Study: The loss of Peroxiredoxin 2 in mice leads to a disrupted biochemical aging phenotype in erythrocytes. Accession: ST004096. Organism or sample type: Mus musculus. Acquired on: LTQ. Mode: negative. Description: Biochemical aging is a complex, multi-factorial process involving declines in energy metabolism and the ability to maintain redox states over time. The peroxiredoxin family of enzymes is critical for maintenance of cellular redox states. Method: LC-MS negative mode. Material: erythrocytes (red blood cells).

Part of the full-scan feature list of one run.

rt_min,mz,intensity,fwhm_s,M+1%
5.18,264.5,3.6e3,3,-
5.18,448.2,2.5e3,4,-
5.18,806.8,2.4e3,3,-
5.18,497.1,2.2e3,5,-
5.18,208.2,2.0e3,15,-
5.18,490.6,1.8e3,6,-
5.18,423.4,1.7e3,9,-
5.18,793.4,1.3e3,7,-
5.18,795.4,9.9e2,5,-
5.19,290.2,7.1e3,2,-
5.19,288.2,4.1e3,2,-
5.19,849.2,3.8e3,8,-
5.19,416.2,3.7e3,2,-
5.19,359.6,3.2e3,4,-
5.19,458.3,2.4e3,5,-
5.19,494.2,1.8e3,8,-
5.19,796.6,1.4e3,4,-
5.19,463.0,6.9e3,2,-
5.19,174.3,3.9e3,6,-
5.19,268.6,3.8e3,3,-
5.19,780.2,3.2e3,4,-
5.19,583.6,2.5e3,5,-
5.19,374.0,2.4e3,4,-
5.19,246.2,2.2e3,6,-
5.19,852.2,1.8e3,5,-
5.19,156.2,1.8e3,5,-
5.19,540.4,1.7e3,3,-
5.19,896.1,1.3e3,2,-
5.20,821.3,1.1e4,5,-
5.20,241.2,8.3e3,3,-
5.20,582.3,5.9e3,2,-
5.20,338.3,3.5e3,3,-
5.20,746.9,3.4e3,4,-
5.20,457.4,3.0e3,3,-
5.20,809.4,1.7e3,2,-
5.21,398.2,7.6e3,2,-
5.21,221.3,7.0e3,2,-
5.21,399.2,6.6e3,2,-
5.21,635.3,4.9e3,1,-
5.21,659.2,3.0e3,5,-
5.21,658.4,2.2e3,3,-
5.21,580.3,1.6e3,8,-
5.21,901.9,1.2e3,5,-
5.21,413.2,2.9e3,4,-
5.21,770.4,2.5e3,4,-
5.21,529.2,2.4e3,5,-
5.21,742.4,2.3e3,4,-
5.21,512.3,1.5e3,5,-
5.21,532.3,1.5e3,5,-
5.21,468.3,1.5e3,2,-
5.21,548.4,1.3e3,3,-
5.21,507.0,1.2e3,3,-
5.22,462.2,6.9e3,2,-
5.22,264.3,5.8e3,4,-
5.22,384.4,3.6e3,5,-
5.22,220.3,3.3e3,3,-
5.22,460.3,3.2e3,3,-
5.22,623.1,3.2e3,4,57
5.22,862.9,2.8e3,4,-
5.22,882.2,2.8e3,7,-
5.22,531.3,2.5e3,5,-
5.22,525.6,2.0e3,2,-
5.22,506.3,1.8e3,3,-
5.22,547.4,1.7e3,4,-
5.22,748.9,1.6e3,2,-
5.22,600.3,1.6e3,3,-
5.22,892.1,1.6e3,3,-
5.22,725.6,1.6e3,3,-
5.22,234.3,1.4e3,2,-
5.23,355.2,7.3e3,4,-
5.23,859.3,6.6e3,5,-
5.23,414.5,3.9e3,4,-
5.23,376.2,3.4e3,9,-
5.23,140.3,3.1e3,8,-
5.23,272.3,3.1e3,8,-
5.23,442.5,2.9e3,7,-
5.23,718.6,2.9e3,4,-
5.23,461.3,2.2e3,5,-
5.23,452.7,2.1e3,4,-
5.23,682.5,1.6e3,5,-
5.23,359.2,6.9e3,2,-
5.23,613.0,4.7e3,2,-
5.23,654.3,3.9e3,3,-
5.23,125.1,3.6e3,22,-
5.23,470.5,3.0e3,2,-
5.23,889.0,2.8e3,4,-
5.23,394.0,2.8e3,5,-
5.23,807.6,2.7e3,3,-
5.23,110.2,2.1e3,6,-
5.23,523.3,2.0e3,3,-
5.23,483.1,2.0e3,6,-
5.23,515.6,1.8e3,7,-
5.23,693.4,1.3e3,4,-
5.23,620.8,1.2e3,2,-
5.24,644.2,1.3e4,2,-
5.24,777.3,7.9e3,6,-
5.24,570.1,7.8e3,2,-
5.24,235.2,7.0e3,2,-
5.24,369.3,4.1e3,3,-
5.24,630.2,3.5e3,2,-
